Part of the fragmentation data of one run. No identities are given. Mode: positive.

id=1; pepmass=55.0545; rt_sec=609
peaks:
55.0545=100
53.0389=32
53.0025=19
51.0232=2

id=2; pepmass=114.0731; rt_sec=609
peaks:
91.0572=100
72.9370=61
90.9476=40
73.0467=24
86.0711=12
108.9582=9
72.0807=4
71.0290=3
104.0817=3
79.0209=3
80.0343=2

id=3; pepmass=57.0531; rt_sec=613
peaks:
57.0531=100
53.0025=1

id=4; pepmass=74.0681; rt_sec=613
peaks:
56.0579=100
59.5212=40
74.0681=26
56.0497=26
71.0291=20
68.5264=16
57.0338=9
60.0216=7
58.9981=6
69.0272=6
69.5250=5
66.9210=5
57.0450=5

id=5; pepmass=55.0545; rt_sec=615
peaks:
55.0545=100
53.0389=38
53.0025=17
51.0231=2

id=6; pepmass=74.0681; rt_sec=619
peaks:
56.0578=100
74.0680=25
59.5213=24
68.5264=23
56.0497=19
71.0291=19
57.0337=14
60.0218=6
72.0279=6
69.0269=6
59.0729=5
60.1843=5
72.5396=5
60.5198=5

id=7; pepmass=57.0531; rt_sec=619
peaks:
57.0531=100
53.0024=1

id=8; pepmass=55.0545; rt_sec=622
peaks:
55.0545=100
53.0389=36
53.0025=19
51.0232=2

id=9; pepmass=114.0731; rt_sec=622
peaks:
91.0573=100
72.9371=48
90.9476=33
73.0467=25
86.0711=12
108.9581=8
71.0291=5
72.0807=5
104.0817=4
93.0365=3
79.0208=2

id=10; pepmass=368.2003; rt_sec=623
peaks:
243.1162=100
368.2011=53
196.1076=43
185.1199=22
225.1058=9
214.1189=6
169.1242=6
139.0947=5
180.1127=5
321.1933=4
198.1221=4
227.1225=3
209.1109=3
168.0931=3
212.2577=3
304.1669=3

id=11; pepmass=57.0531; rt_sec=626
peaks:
57.0531=100
53.0025=2

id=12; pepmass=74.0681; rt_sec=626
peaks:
56.0579=100
59.5213=29
74.0682=26
68.5264=21
57.0337=18
56.0497=18
60.0217=16
71.0290=15
60.5202=7
57.0451=7
69.5252=6
63.0821=5
51.3133=5
63.0693=5

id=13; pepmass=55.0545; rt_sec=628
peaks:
55.0545=100
53.0389=32
53.0025=17
51.0232=1

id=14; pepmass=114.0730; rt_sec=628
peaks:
91.0572=100
72.9370=42
90.9475=28
73.0467=25
86.0712=12
108.9583=6
71.0290=4
72.0808=4
104.0818=2
72.0446=2
93.0366=2

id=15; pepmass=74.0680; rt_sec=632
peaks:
56.0578=100
59.5213=33
56.0497=20
71.0291=18
74.0680=18
68.5264=17
57.0337=13
69.0267=12
60.5200=9
69.5253=7

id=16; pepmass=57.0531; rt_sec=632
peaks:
57.0531=100
53.0025=1

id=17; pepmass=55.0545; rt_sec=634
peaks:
55.0545=100
53.0389=35
53.0025=18
51.0233=2

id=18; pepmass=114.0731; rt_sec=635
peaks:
91.0573=100
72.9371=43
90.9476=29
73.0467=24
86.0712=10
108.9582=6
72.0807=4
71.0291=4
104.0818=3

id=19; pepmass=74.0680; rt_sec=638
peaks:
56.0578=100
74.0680=20
59.5213=19
56.0497=18
68.5263=16
60.0217=10
69.0267=9
57.0337=9
71.0290=9
60.5200=9
69.5252=7
71.5294=5
54.0800=5

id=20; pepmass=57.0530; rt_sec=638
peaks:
57.0531=100
53.0026=2

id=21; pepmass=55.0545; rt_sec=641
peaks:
55.0545=100
53.0389=38
53.0025=18
51.0232=2

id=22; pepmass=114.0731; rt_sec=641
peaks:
91.0572=100
72.9371=42
90.9476=28
73.0467=23
86.0711=11
108.9581=7
72.0806=4
71.0291=4
104.0818=3
79.0210=2

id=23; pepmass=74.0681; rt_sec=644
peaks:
56.0578=100
59.5213=37
74.0680=31
56.0497=18
71.0292=15
68.5264=15
57.0337=9
69.5252=9
58.9983=6
69.3312=6
71.5299=6
56.9210=5
60.0221=5
63.9892=5
51.0663=4
62.0101=4

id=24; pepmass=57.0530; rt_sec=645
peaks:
57.0531=100
53.0025=1

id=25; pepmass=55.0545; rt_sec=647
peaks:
55.0545=100
53.0389=41
53.0025=22
51.0234=2

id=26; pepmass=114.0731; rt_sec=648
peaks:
91.0572=100
72.9371=35
90.9476=25
73.0467=23
86.0711=10
108.9581=6
71.0291=4
72.0807=4
104.0816=3

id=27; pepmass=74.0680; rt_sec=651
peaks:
56.0579=100
59.5213=27
74.0681=26
56.0497=20
60.5200=15
68.5263=14
57.0338=10
71.0291=10
69.0267=8
60.0216=8
58.3526=6
53.8535=6

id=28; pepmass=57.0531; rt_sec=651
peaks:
57.0530=100
53.0024=2

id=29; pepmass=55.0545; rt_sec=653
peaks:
55.0545=100
53.0389=34
53.0025=17
51.0233=1

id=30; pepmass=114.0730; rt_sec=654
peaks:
91.0572=100
72.9370=36
73.0467=25
90.9475=22
86.0711=11
108.9581=5
71.0290=5
72.0807=4
104.0817=3
80.0342=3
93.0367=3
79.0211=2

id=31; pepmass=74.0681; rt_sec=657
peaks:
56.0578=100
59.5213=32
71.0290=28
56.0497=27
68.5264=26
57.0337=16
69.5253=10
71.5299=7
57.0450=6

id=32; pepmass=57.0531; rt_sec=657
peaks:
57.0531=100
53.0026=1

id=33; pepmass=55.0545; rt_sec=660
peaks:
55.0545=100
53.0389=41
53.0025=19
51.0232=1
52.0719=1

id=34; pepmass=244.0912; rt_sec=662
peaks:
170.0542=100
244.0900=42
188.0647=36
198.1851=13
57.0701=3

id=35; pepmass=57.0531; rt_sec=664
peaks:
57.0531=100
53.0025=1

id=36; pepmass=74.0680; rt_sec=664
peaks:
56.0578=100
56.0498=28
59.5213=25
74.0680=22
71.0291=19
68.5265=18
60.5201=13
57.0337=10
64.4337=7
71.6557=6
54.0422=5

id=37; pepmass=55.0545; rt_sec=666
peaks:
55.0545=100
53.0389=38
53.0025=18
51.0233=2

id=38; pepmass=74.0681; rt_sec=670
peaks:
56.0578=100
59.5213=28
56.0497=26
74.0680=26
71.0288=18
57.0338=15
68.5263=15
60.0217=10
69.0269=9
60.5201=8
56.3722=7

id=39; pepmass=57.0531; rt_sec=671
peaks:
57.0531=100
53.0025=1

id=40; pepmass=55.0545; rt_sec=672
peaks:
55.0545=100
53.0389=42
53.0025=21
51.0233=1

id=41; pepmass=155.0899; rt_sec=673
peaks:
126.0918=100
155.0902=60
113.9635=49
131.9740=32
72.9370=23
90.9476=16
108.9584=5
109.0647=3
98.0778=3

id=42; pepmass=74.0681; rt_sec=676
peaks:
56.0579=100
74.0681=22
71.0289=20
59.5213=17
56.0498=16
57.0338=14
54.0423=8
58.9983=8
69.5253=8
60.9048=7
50.8986=6

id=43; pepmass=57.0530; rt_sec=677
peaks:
57.0531=100
53.0025=2

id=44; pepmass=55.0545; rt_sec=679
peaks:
55.0545=100
53.0389=38
53.0025=20
51.0233=2

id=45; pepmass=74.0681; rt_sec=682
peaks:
56.0579=100
71.0291=23
59.5211=22
74.0680=21
56.0498=14
68.5264=13
57.0337=12
72.0277=8
70.6138=6
57.4343=6
60.5202=5

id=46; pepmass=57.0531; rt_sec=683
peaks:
57.0531=100
53.0025=1

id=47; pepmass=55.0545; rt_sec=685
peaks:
55.0545=100
53.0389=35
53.0025=18
51.0232=1

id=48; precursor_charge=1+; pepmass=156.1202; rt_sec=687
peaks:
105.0729=100
133.1040=28
77.0416=11
132.9757=10
72.9370=10
113.9638=10
74.8889=6
85.0139=5
95.1087=5
114.9668=5
88.9338=5
96.8652=4

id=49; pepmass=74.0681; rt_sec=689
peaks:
56.0578=100
74.0681=24
68.5264=19
71.0290=18
56.0498=18
59.5214=18
57.0337=14
69.0268=6
60.5202=6
56.7738=5
52.3819=5

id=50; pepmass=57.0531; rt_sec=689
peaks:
57.0531=100
53.0025=1

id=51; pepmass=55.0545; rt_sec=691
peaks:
55.0545=100
53.0389=38
53.0025=18

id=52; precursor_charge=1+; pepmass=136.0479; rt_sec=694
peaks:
91.0541=100
136.0488=41
80.0577=12
59.9301=12

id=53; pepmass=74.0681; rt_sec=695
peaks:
56.0579=100
68.5265=28
71.0291=22
56.0497=21
59.5213=20
60.0217=12
57.0338=11
57.0449=8
54.2146=7
54.0423=5

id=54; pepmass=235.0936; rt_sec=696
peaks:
235.0937=100
123.0420=4
217.1942=4
154.9893=3
67.0284=2
86.0962=2
55.0561=2

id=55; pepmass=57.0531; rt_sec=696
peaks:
57.0531=100
53.0025=1

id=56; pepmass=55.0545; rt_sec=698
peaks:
55.0545=100
53.0389=36
53.0025=19

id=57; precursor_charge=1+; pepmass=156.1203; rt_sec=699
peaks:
105.0730=100
133.1040=44
92.0781=10
123.0835=9
114.9644=8
72.9369=7
92.0834=7
132.9767=7
131.9740=7
110.0599=6
113.9640=6
90.9475=6
77.0416=5
73.9378=4

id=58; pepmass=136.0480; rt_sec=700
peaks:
91.0542=100
136.0487=39
85.9785=14

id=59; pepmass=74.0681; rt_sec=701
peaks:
56.0579=100
68.5264=34
74.0680=21
59.5213=21
56.0497=17
71.0291=15
60.0217=13
57.0338=10
57.0450=7
66.5927=6
52.0162=5

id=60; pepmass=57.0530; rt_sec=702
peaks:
57.0531=100
53.0025=2

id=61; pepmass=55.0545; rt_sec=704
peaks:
55.0545=100
53.0389=37
53.0025=17
51.0233=2

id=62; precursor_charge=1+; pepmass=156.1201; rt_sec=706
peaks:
105.0730=100
133.1043=36
77.0417=10
90.9476=10
72.9369=8
114.9656=7
93.0363=7
113.9640=6
121.0683=5
60.9172=5

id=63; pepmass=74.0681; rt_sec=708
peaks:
56.0579=100
68.5264=36
59.5213=31
71.0293=23
56.0498=20
57.0338=16
60.5201=13
69.5253=9
69.0272=7
54.5472=6

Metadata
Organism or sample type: Homo sapiens
Method: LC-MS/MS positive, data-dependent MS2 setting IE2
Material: breast milk
Dataset: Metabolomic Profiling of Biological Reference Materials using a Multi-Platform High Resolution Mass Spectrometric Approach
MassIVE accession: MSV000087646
